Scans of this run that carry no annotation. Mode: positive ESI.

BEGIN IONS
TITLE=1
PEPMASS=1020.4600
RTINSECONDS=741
739.3036 7
741.3438 7
742.3624 12
759.2751 7
859.3435 12
889.2407 11
903.1829 100
920.9006 15
1002.2179 79
1003.3824 10
END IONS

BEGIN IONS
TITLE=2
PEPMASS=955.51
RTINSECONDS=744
677.2893 20
695.2598 19
794.3906 11
820.2208 8
838.2677 100
839.2235 36
856.1803 13
937.3333 58
938.3363 41
939.3192 7
END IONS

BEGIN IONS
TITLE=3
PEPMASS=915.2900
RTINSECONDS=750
394.9050 16
403.8796 11
517.0658 4
634.0503 3
699.1355 53
717.0767 100
797.9556 5
816.0234 3
END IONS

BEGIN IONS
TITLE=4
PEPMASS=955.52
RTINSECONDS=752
674.1726 9
677.2192 25
678.2332 8
695.2245 25
794.3472 14
838.2272 100
839.2020 47
856.2510 24
937.3052 57
938.3225 46
END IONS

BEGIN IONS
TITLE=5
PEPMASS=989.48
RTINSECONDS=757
708.3108 7
711.2383 15
729.2411 16
828.2795 14
854.2134 8
872.2461 100
890.2015 22
945.2987 9
971.2961 61
972.2675 14
END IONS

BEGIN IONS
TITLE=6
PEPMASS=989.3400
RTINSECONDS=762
711.1737 20
729.1793 12
828.1943 12
854.1469 7
872.1583 100
890.3345 7
945.2037 6
971.2124 48
972.2546 6
989.3427 19
END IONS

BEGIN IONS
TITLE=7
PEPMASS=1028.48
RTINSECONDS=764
747.2593 8
750.2175 21
768.2119 18
867.2308 11
893.1641 10
911.1747 100
929.1456 17
984.3060 7
1010.3043 72
1011.2628 11
END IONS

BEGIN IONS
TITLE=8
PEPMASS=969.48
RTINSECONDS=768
691.1008 12
709.1663 9
808.2644 8
852.2491 100
853.2323 58
870.1302 17
871.0945 12
951.3290 83
952.2828 53
953.3750 10
END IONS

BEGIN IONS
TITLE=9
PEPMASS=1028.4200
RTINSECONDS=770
490.1512 9
722.2891 9
747.1768 16
750.1769 10
768.0511 18
867.3035 29
911.1283 100
929.0157 13
1010.4216 63
1011.2535 20
END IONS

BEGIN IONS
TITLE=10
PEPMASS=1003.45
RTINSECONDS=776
722.1670 4
725.1843 13
743.1255 9
805.1740 4
842.1627 13
886.1611 100
904.2085 14
959.2513 9
985.2773 50
986.2313 9
END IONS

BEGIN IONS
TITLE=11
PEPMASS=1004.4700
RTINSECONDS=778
725.2930 5
737.1219 5
743.0995 8
843.2075 17
886.3209 33
887.2043 100
905.0905 13
960.4282 10
986.2736 76
987.2865 22
END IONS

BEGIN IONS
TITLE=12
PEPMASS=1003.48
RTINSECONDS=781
688.1401 7
704.0403 9
725.3323 11
743.1196 5
784.0933 8
842.2656 21
886.2296 100
903.9238 17
985.2438 78
986.4028 15
END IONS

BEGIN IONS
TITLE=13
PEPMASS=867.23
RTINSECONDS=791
379.0630 13
461.8884 18
572.7703 21
635.1244 28
637.1249 100
663.0852 63
672.2961 31
722.8833 19
821.0195 15
839.3541 13
END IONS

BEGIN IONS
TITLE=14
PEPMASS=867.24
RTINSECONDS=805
545.2855 13
572.7186 14
635.0269 46
637.1527 100
663.0195 84
680.9976 26
690.0923 26
830.2494 12
839.1492 26
848.9690 26
END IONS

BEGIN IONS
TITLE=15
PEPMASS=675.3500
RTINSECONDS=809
311.9834 67
312.9497 62
490.9191 13
513.2201 95
514.0626 27
538.4556 28
606.0267 18
607.0194 100
656.6941 24
END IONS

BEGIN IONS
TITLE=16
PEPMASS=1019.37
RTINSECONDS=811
594.1165 22
611.2230 16
759.1626 25
885.1514 13
902.1599 100
920.0591 75
931.1886 26
975.2970 13
1001.3478 70
1002.5803 19
END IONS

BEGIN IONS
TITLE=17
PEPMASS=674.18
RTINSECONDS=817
214.8621 6
222.0834 2
312.0009 100
362.7667 7
391.9007 7
479.5443 3
537.5786 3
605.9385 56
END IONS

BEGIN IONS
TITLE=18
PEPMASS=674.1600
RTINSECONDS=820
214.9668 6
294.8315 10
311.9089 100
353.6581 4
362.9830 8
391.9459 6
459.1618 10
594.2690 4
605.9507 95
616.2617 8
END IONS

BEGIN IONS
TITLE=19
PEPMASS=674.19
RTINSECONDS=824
214.8387 10
266.7859 6
311.9149 98
362.7703 4
537.3240 4
605.9026 100
END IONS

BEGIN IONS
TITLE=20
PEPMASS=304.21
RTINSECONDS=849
91.0495 24
212.1108 100
END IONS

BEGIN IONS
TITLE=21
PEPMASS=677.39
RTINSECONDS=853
365.2632 10
421.2725 5
515.2927 100
END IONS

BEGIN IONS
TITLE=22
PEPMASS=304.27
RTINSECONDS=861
212.0520 100
271.9479 6
END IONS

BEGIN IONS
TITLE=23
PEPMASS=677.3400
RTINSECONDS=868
515.2306 100
END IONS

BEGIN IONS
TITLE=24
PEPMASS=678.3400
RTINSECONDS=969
220.8282 3
290.8595 11
316.9698 4
334.9062 10
422.3656 2
534.7611 4
572.7843 2
616.8572 3
661.0457 100
END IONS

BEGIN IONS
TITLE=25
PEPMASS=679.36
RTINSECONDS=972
291.2611 6
291.9578 5
317.0024 10
334.9836 9
440.9363 6
535.1101 8
572.7280 3
618.2150 4
660.9675 57
661.9944 100
END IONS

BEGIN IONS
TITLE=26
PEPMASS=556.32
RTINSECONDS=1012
300.9482 2
362.7623 10
371.0446 10
430.7629 5
464.1020 10
466.8681 2
494.9203 9
538.2164 4
539.0015 100
END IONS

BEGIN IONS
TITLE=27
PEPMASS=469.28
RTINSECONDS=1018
301.1785 6
368.0317 15
412.2982 6
450.3669 4
451.3939 15
452.0830 100
END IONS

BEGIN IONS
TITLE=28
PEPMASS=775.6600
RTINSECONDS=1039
497.1971 100
498.1028 40
519.3210 4
658.7817 30
728.8514 9
END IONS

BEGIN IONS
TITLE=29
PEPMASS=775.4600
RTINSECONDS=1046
497.2133 100
498.0771 5
519.2404 24
659.1160 3
END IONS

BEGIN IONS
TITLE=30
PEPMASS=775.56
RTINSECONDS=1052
312.6738 2
497.2304 100
498.2336 8
519.2094 21
520.1521 2
END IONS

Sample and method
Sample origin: Microcystis aeruginosa
Instrument: LCQ Classic
Study: Microcystis aeruginosa
